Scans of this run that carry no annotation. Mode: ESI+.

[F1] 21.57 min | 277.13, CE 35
# m/e	rel_int (%)
109.9613	12
137.8854	4
156.0236	7
192.1834	4
209.9831	4
215.1251	5
231.1859	55
235.0353	12
259.0712	100

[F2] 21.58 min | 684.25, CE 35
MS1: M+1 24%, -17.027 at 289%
# m/e	rel_int (%)
341.1723	21
342.1746	51
401.9344	22
428.1157	48
487.0256	16
510.0036	12
537.1425	45
541.4572	26
585.7930	38
621.2543	42
624.2917	30
625.0335	12
638.2986	20
648.0798	11
649.1348	22
649.8251	100
666.1579	12
667.0421	10

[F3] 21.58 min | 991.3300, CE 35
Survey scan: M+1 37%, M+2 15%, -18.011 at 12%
# m/e	rel_int (%)
641.2533	29
648.7838	100
855.5201	60
931.7893	84
954.9945	100

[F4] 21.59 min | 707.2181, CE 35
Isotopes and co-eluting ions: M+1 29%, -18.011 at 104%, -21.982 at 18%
# m/e	rel_int (%)
185.9002	9
365.2255	100
608.9551	19

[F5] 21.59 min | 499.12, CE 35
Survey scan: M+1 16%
# m/e	rel_int (%)
192.0129	2
298.1327	3
370.1042	100
424.2644	14

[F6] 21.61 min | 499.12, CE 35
# m/e	rel_int (%)
277.0722	2
298.2413	2
370.1483	100
424.2434	14
481.0507	5

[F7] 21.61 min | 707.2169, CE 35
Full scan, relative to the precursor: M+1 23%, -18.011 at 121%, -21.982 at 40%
# m/e	rel_int (%)
364.9221	100
545.1688	6
560.3026	12

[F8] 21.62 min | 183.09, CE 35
# m/e	rel_int (%)
90.9784	9
129.0412	11
141.9101	58
146.8686	38
165.0142	100
166.0423	7

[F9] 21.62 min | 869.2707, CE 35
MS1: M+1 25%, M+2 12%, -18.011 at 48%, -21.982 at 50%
# m/e	rel_int (%)
282.9082	94
649.7053	100
712.3229	32
771.3979	8

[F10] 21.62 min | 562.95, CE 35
# m/e	rel_int (%)
201.0694	26
252.1329	35
280.9850	23
365.3267	13
374.1902	13
389.4024	29
401.3146	23
415.3993	89
417.2344	38
434.3514	20
464.2485	13
474.2770	7
482.3688	17
514.1634	100
526.1163	9
545.3410	18

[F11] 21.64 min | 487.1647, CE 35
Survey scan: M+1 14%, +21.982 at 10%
# m/e	rel_int (%)
289.0912	9
325.0095	100
354.2522	3
358.2256	6
367.0921	18
373.9323	8
384.8406	2
388.9438	5
397.0348	13
426.9921	9
441.2069	3
457.7956	6
468.7998	5
475.3348	22

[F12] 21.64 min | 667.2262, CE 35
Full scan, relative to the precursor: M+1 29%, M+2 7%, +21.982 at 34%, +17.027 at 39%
# m/e	rel_int (%)
325.0865	19
534.6905	30
604.4374	100

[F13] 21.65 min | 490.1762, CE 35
# m/e	rel_int (%)
147.9510	82
152.1785	11
191.2227	63
283.0840	30
342.4114	22
361.1234	7
362.3409	60
375.2601	23
391.7924	7
426.2285	100
472.0379	71

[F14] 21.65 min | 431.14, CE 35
# m/e	rel_int (%)
124.0659	6
137.0282	100
216.8740	9
226.9512	9
271.1223	4
316.0942	4
327.1853	22
332.7539	14
334.8271	10
345.2914	4
359.0622	8
367.2946	18
370.1473	5
370.8503	5
413.4898	41

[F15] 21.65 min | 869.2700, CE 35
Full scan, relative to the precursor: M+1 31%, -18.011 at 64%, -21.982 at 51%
# m/e	rel_int (%)
596.2231	100

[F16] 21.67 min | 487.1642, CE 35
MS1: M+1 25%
# m/e	rel_int (%)
271.1358	4
288.8961	19
307.0138	9
324.9429	100
331.0588	4
356.9960	7
365.2921	3
366.9028	3
381.1409	8
389.3513	5
396.9944	5
429.7668	9
441.0237	6
443.4139	3
451.1774	3
457.0417	6
468.5562	18
469.3817	43

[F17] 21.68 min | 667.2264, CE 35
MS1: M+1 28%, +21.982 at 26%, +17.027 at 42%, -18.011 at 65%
# m/e	rel_int (%)
331.2131	11
343.0269	19
394.2997	30
467.3969	23
497.3253	49
524.3748	9
543.3776	73
570.0434	20
649.7681	100
650.7200	31

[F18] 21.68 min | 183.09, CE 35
# m/e	rel_int (%)
128.9881	13
164.9928	100

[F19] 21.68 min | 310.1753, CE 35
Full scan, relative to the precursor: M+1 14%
# m/e	rel_int (%)
97.9770	2
115.9706	9
116.8707	3
125.9152	11
126.8317	10
168.0489	2
182.1183	7
194.9333	38
196.0858	57
213.1764	61
214.1633	100
215.2008	2
270.0090	3
293.0623	8
294.2908	4

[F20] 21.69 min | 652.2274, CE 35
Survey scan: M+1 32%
# m/e	rel_int (%)
214.0182	19
325.3058	19
343.2902	6
460.3243	34
469.5515	3
500.2761	6
521.2942	9
527.3327	100
536.3203	18
559.8204	52
562.2493	6
620.5316	6
633.4519	5

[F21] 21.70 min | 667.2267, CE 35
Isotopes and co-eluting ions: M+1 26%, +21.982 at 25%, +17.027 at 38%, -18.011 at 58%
# m/e	rel_int (%)
324.7810	9
343.1242	39
361.3750	17
368.2882	100
387.3945	19
445.3006	23
450.9059	16
487.1299	41
504.9839	34
528.5361	13
531.0359	51
564.5682	9
592.9016	19
648.3792	19
649.0442	69
650.0909	79
658.3271	23

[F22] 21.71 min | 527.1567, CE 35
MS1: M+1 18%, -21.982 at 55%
# m/e	rel_int (%)
305.2368	7
336.7899	3
347.2380	53
365.2230	100
366.2910	5
397.9962	3
407.3887	4
467.1833	29
509.1808	13

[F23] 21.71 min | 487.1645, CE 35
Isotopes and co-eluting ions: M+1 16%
# m/e	rel_int (%)
231.2362	15
287.3600	3
324.9847	100
358.0894	5
359.1637	8
367.4485	3
385.3289	7
443.2716	12
445.9423	6
469.0256	74
469.9554	10

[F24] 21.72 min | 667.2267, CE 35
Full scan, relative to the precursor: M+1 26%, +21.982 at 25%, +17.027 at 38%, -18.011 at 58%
# m/e	rel_int (%)
272.9289	16
474.1150	16
552.1474	34
650.0458	100

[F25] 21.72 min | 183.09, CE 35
# m/e	rel_int (%)
128.9182	9
141.8198	46
146.8432	46
164.9778	100

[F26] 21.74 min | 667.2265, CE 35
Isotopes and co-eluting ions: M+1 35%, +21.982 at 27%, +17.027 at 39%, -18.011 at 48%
# m/e	rel_int (%)
241.2940	5
324.8342	27
367.1224	18
405.4175	7
417.3392	71
445.0181	18
486.9727	25
509.5965	15
538.3555	5
649.1315	100
650.2039	85

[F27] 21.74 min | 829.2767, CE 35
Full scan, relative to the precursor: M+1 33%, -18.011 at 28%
# m/e	rel_int (%)
367.3737	29
450.7120	68
504.5454	63
576.3843	81
640.1726	49
648.7900	53
731.0480	55
769.2086	100
812.1085	59

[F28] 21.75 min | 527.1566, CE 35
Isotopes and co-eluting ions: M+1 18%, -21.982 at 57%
# m/e	rel_int (%)
256.9469	14
347.2086	41
353.9810	5
365.1987	100
366.2510	16
429.1660	8
467.1843	22
468.4820	5
509.3116	13
510.3264	17

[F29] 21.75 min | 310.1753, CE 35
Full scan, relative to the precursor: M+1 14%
# m/e	rel_int (%)
98.0176	4
115.9078	4
116.9789	3
125.8537	6
126.9935	7
194.9777	31
195.9875	54
213.1815	45
214.1909	100
251.0291	3
269.8004	3
302.7307	2

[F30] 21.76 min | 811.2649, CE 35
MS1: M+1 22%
# m/e	rel_int (%)
306.8862	42
376.0373	100
664.0643	9
691.3378	53
719.7296	13

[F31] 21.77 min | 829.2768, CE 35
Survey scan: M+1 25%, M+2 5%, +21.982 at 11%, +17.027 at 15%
# m/e	rel_int (%)
486.9440	59
691.3898	40
815.6960	100

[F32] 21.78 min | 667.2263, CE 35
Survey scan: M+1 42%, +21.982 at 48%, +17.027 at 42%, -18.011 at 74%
# m/e	rel_int (%)
394.3937	15
627.4210	24
631.1520	44
649.1279	100
650.1603	10

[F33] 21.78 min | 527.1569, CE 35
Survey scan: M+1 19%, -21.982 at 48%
# m/e	rel_int (%)
347.2086	61
348.3329	7
365.2733	100
366.3369	7
407.2444	3
429.0782	3
467.2041	27
509.3780	22
510.4155	2

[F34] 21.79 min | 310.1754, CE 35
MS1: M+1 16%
# m/e	rel_int (%)
98.0542	3
115.9570	7
116.9647	3
125.9360	22
126.9273	10
167.1169	4
182.0929	2
194.9369	61
196.0460	54
213.0760	86
214.0698	100
292.8062	4
306.0366	3

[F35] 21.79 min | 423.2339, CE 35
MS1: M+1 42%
# m/e	rel_int (%)
168.7965	4
178.9657	17
201.1826	3
258.1556	3
261.2742	4
310.2914	100
325.2909	4
330.9710	8
333.1713	5
339.0651	20
348.2988	3
365.2803	31
368.8770	5
379.2749	5
387.3463	54
391.1151	4
392.0880	3
405.3200	86

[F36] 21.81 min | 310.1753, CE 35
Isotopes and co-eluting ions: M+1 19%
# m/e	rel_int (%)
97.9118	2
116.0046	6
125.8553	17
167.1776	3
195.0533	51
213.0677	100
292.1256	2

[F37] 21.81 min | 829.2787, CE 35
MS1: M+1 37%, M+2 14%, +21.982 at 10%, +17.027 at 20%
# m/e	rel_int (%)
270.9486	73
283.3481	100
291.7612	18
469.8569	50
732.3353	44
742.7313	14

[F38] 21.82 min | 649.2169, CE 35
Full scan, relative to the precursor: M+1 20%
# m/e	rel_int (%)
187.8020	100
315.2982	20
486.7420	34
517.6246	47
529.4855	12
612.9445	31
625.8611	11
629.5490	46
631.3594	19

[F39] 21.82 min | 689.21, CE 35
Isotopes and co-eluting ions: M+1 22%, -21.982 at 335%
# m/e	rel_int (%)
347.1846	26
365.1677	31
373.1310	2
422.8265	2
467.1294	9
509.2703	68
510.3973	11
527.3249	100
528.6084	15
532.9310	3
539.3903	3
569.2875	8
629.3871	39
630.4100	4
668.9777	4
671.2967	19

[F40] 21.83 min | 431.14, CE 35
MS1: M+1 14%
# m/e	rel_int (%)
137.0432	100
231.8999	4
294.3120	2
315.1616	3
322.7291	5
326.0805	4
355.2349	8
370.3687	5
371.2748	4
395.9448	3
402.4936	4
403.1886	7
413.1568	44
416.3981	6
419.4868	2

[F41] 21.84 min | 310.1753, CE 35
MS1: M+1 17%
# m/e	rel_int (%)
97.9673	2
116.0323	6
125.8777	16
194.9140	51
213.0842	100

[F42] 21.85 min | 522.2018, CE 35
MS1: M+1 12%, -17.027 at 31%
# m/e	rel_int (%)
306.9259	4
324.9072	39
342.0749	4
342.8744	10
357.1044	2
393.1934	4
420.0665	3
482.5871	2
484.5117	3
486.8466	100
504.3412	16
505.0284	31

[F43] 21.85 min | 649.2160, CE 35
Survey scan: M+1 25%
# m/e	rel_int (%)
324.9125	100
423.1330	11
469.0600	7
520.1202	13
529.1277	38
550.9074	21
558.9090	16
582.9859	35
596.9578	14
628.9645	11

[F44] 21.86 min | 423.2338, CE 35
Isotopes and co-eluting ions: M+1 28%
# m/e	rel_int (%)
211.0195	12
243.0909	12
275.8005	8
296.1944	14
305.7357	13
310.2909	90
351.3716	8
365.1761	50
379.0221	6
381.6730	10
387.3226	100
405.2419	74

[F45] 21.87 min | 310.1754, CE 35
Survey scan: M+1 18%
# m/e	rel_int (%)
97.8913	2
116.0100	4
125.8515	12
167.1926	3
195.0157	57
213.0568	100

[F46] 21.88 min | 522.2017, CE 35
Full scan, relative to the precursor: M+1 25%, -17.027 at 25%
# m/e	rel_int (%)
325.0777	50
342.9402	4
352.2950	2
360.2189	2
393.2632	5
432.2668	2
451.4062	3
468.2835	7
484.2282	3
485.5832	5
486.8505	100
504.0169	11
504.8587	42

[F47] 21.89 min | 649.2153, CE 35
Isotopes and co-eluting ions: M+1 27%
# m/e	rel_int (%)
263.1116	5
324.9390	45
487.0571	7
613.0292	100

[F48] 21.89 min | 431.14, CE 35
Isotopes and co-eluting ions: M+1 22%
# m/e	rel_int (%)
136.9119	100
270.7693	80
300.0967	37
395.3592	36
412.7527	18

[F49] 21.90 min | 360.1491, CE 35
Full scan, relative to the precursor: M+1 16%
# m/e	rel_int (%)
162.9439	2
324.9264	100
342.2534	10
342.9595	12

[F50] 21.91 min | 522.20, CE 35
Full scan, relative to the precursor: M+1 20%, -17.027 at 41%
# m/e	rel_int (%)
288.8311	50
325.3934	33
347.1675	79
393.3998	100
502.4370	55
504.7004	98

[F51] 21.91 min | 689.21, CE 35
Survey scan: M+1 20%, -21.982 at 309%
# m/e	rel_int (%)
347.2942	22
365.0963	35
509.2923	28
527.1790	100
528.1016	37
629.2610	78

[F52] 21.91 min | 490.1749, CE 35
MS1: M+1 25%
# m/e	rel_int (%)
148.0480	65
191.1959	11
221.9877	21
223.9353	19
257.9006	13
271.2181	16
334.3890	12
341.1180	47
343.2096	55
354.1959	30
361.4221	29
365.2259	66
375.0650	21
415.2817	23
433.3478	23
458.5247	38
472.0735	100
480.8951	22

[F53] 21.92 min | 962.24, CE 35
# m/e	rel_int (%)
551.2336	100
620.1489	18
759.0678	23
760.2213	14
783.0623	10

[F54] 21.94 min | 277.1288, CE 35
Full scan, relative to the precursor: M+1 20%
# m/e	rel_int (%)
110.0324	12
155.9992	10
192.0390	11
209.9326	3
215.1555	8
231.1588	87
259.0823	100

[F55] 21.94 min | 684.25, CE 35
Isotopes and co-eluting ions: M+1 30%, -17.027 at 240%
# m/e	rel_int (%)
324.8746	27
537.3498	63
613.0607	100
648.8207	15
654.4200	71
659.0448	21

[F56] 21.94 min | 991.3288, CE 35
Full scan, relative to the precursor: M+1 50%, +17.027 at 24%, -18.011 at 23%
# m/e	rel_int (%)
833.0765	100
860.0728	55
899.4270	50

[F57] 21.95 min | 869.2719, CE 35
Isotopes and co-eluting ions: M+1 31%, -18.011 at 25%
# m/e	rel_int (%)
521.1740	100
771.1368	41

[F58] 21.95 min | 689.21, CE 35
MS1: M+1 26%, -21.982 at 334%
# m/e	rel_int (%)
292.3350	3
305.2917	4
347.3254	21
365.2358	35
366.3914	4
453.7059	4
467.4363	24
509.3494	84
510.6231	11
527.2745	100
554.1270	7
558.8693	4
591.2291	13
629.3804	80
630.4460	21
643.1828	12
671.4782	6

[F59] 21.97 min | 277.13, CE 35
# m/e	rel_int (%)
109.9659	11
137.8850	4
156.0109	11
192.0856	7
210.1058	3
215.0948	7
231.0914	84
235.2122	12
259.1292	100

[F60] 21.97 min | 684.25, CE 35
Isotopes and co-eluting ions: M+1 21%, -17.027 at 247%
# m/e	rel_int (%)
391.0750	98
509.3238	59
514.7981	68
586.5419	38
666.0458	100

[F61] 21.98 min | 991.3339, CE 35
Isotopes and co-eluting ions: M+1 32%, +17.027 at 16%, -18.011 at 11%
# m/e	rel_int (%)
716.7120	86
908.5393	100

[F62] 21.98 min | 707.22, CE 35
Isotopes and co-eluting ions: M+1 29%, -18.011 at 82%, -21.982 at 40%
# m/e	rel_int (%)
365.2782	100
383.0584	4
447.7275	5
470.9636	5
542.1487	5
551.0897	14
618.9024	4
622.5538	6
643.4606	6
671.1718	10

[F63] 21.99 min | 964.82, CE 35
# m/e	rel_int (%)
361.1066	22
370.2589	22
622.2532	29
765.9255	54
817.8282	30
887.8840	18
904.1552	10
918.6602	100

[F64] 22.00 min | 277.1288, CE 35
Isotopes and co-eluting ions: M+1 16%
# m/e	rel_int (%)
109.9553	11
137.9082	2
156.0224	8
192.1154	6
215.1929	7
231.1082	86
235.2369	7
259.1011	100

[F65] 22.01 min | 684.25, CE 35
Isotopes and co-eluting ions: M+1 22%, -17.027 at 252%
# m/e	rel_int (%)
341.2372	100
486.8375	85
537.3596	87
630.1542	32
644.6393	38
648.8561	38
666.1025	54
667.3288	38

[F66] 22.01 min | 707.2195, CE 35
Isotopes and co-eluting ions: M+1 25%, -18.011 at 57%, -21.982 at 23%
# m/e	rel_int (%)
365.1866	100
561.0824	11
582.6712	13
608.9268	6
689.8629	9

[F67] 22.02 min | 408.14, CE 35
# m/e	rel_int (%)
243.0249	6
261.1248	100
308.1073	2
333.1362	10
390.2014	3

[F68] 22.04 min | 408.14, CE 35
# m/e	rel_int (%)
243.1474	5
261.2037	100
307.9751	5
333.2908	5

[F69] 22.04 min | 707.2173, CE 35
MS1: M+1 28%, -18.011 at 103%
# m/e	rel_int (%)
365.1705	100
374.1187	15
495.0426	6
545.3022	5
586.0027	8
634.7897	3

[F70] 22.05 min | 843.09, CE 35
# m/e	rel_int (%)
266.2365	28
483.3369	59
604.6594	100
727.1713	43

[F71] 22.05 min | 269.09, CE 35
# m/e	rel_int (%)
109.8427	2
124.9463	2
136.9559	100
166.0205	5
169.0409	4
194.9566	3
211.1671	4
223.0214	11
223.9879	3
241.1850	5
251.2817	40

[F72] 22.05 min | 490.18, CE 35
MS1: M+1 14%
# m/e	rel_int (%)
148.0548	50
191.2030	36
228.2086	13
311.0910	29
318.0784	11
328.0704	24
330.0764	30
354.2200	12
365.0780	85
369.8986	26
392.0416	35
400.0439	90
437.1645	19
444.2397	38
453.1912	28
454.0940	12
471.7895	100
473.8212	9

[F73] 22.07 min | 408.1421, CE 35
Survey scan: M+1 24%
# m/e	rel_int (%)
243.1666	5
261.0869	100
308.1738	2
333.1750	9

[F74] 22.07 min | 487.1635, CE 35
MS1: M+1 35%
# m/e	rel_int (%)
271.0992	18
289.1140	14
316.6812	18
325.0183	100
390.4385	48
423.3433	7
440.8884	17
442.1783	22
448.0836	12

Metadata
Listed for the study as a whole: food metagenome, blank sample
MS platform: LTQ-FT (Thermo Fisher Scientific)
Sample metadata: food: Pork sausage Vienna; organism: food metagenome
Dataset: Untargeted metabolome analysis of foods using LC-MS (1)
